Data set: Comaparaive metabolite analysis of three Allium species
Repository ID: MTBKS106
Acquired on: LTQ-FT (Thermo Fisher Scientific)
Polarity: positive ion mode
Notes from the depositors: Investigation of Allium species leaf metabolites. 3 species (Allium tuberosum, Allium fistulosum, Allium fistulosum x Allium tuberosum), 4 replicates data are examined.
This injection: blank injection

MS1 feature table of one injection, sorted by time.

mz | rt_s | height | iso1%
272.011 | 488 | 1.9e4 | -
540.611 | 488 | 1.8e4 | -
380.036 | 488 | 7.7e3 | -
408.135 | 490 | 9.1e3 | -
278.985 | 491 | 2.4e4 | -
304.248 | 491 | 1.4e4 | -
810.344 | 491 | 5.8e3 | -
315.093 | 493 | 2.2e4 | -
182.985 | 493 | 1.8e4 | -
818.410 | 495 | 9.3e3 | -
250.986 | 495 | 6.9e3 | -
232.980 | 497 | 4.3e4 | -
377.046 | 497 | 4.8e3 | -
199.988 | 499 | 1.6e4 | -
376.045 | 499 | 7.4e3 | -
630.190 | 500 | 1.2e4 | -
481.161 | 500 | 8.9e3 | -
266.232 | 502 | 5.1e4 | -
249.206 | 502 | 3.7e4 | -
610.208 | 502 | 6.7e3 | -
195.089 | 502 | 5.9e3 | -
227.983 | 504 | 3.9e4 | -
378.042 | 504 | 6.7e3 | -
1147.756 | 508 | 8.6e3 | -
408.135 | 510 | 9.3e3 | -
227.983 | 511 | 4.5e4 | -
232.980 | 511 | 4.2e4 | -
195.088 | 511 | 3.1e4 | -
227.975 | 511 | 1.3e4 | -
610.294 | 511 | 1.1e4 | -
812.416 | 511 | 9.9e3 | -
380.022 | 511 | 8.6e3 | -
1495.666 | 513 | 1.2e4 | -
810.447 | 513 | 1.1e4 | -
480.164 | 513 | 8.4e3 | -
1118.753 | 513 | 7.2e3 | -
249.206 | 515 | 3.8e4 | -
278.985 | 515 | 2.6e4 | -
538.148 | 515 | 1.6e4 | -
241.074 | 515 | 1.0e4 | -
275.006 | 515 | 7.2e3 | -
463.117 | 515 | 6.4e3 | -
434.169 | 517 | 1.2e4 | -
182.985 | 519 | 1.4e4 | -
810.345 | 519 | 7.1e3 | -
540.946 | 520 | 1.3e4 | -
228.991 | 522 | 1.0e4 | -
589.259 | 522 | 6.3e3 | -
558.920 | 524 | 1.2e4 | -
278.988 | 524 | 5.2e3 | -
293.037 | 526 | 7.8e3 | -
224.013 | 526 | 7.5e3 | -
389.116 | 526 | 5.2e3 | -
278.985 | 528 | 2.4e4 | -
294.264 | 528 | 2.2e4 | -
332.119 | 528 | 1.7e4 | -
236.164 | 528 | 1.6e4 | -
279.159 | 528 | 1.2e4 | -
609.310 | 528 | 5.9e3 | -
198.185 | 529 | 1.4e4 | -
235.183 | 529 | 6.3e3 | -
308.269 | 531 | 1.3e4 | -
818.410 | 531 | 1.3e4 | -
810.948 | 531 | 1.1e4 | -
540.946 | 533 | 1.5e4 | -
588.924 | 533 | 9.4e3 | -
275.006 | 533 | 8.1e3 | -
266.229 | 535 | 6.2e3 | -
612.289 | 537 | 5.8e3 | -
380.036 | 537 | 5.7e3 | -
224.012 | 539 | 3.6e4 | -
818.912 | 539 | 1.1e4 | -
227.983 | 540 | 3.5e4 | -
182.985 | 540 | 1.7e4 | -
324.207 | 540 | 1.5e4 | -
275.010 | 542 | 1.7e4 | -
294.264 | 544 | 2.5e4 | -
445.120 | 544 | 6.1e3 | -
232.980 | 546 | 4.1e4 | -
304.891 | 546 | 1.6e4 | -
538.155 | 546 | 6.5e3 | -
389.105 | 546 | 6.2e3 | -
554.184 | 546 | 5.8e3 | -
143.118 | 546 | 5.3e3 | -
463.138 | 546 | 4.6e3 | -
292.017 | 548 | 1.1e4 | -
584.203 | 548 | 7.3e3 | -
469.353 | 549 | 4.1e4 | -
182.985 | 549 | 2.0e4 | -
224.185 | 549 | 1.6e4 | -
199.988 | 551 | 1.4e4 | -
376.045 | 551 | 7.5e3 | -
610.210 | 551 | 6.3e3 | -
278.985 | 553 | 2.8e4 | -
195.088 | 553 | 2.4e4 | -
228.991 | 553 | 1.2e4 | -
810.894 | 555 | 1.7e4 | -
1147.754 | 555 | 1.1e4 | -
588.925 | 555 | 1.0e4 | -
223.530 | 555 | 9.1e3 | -
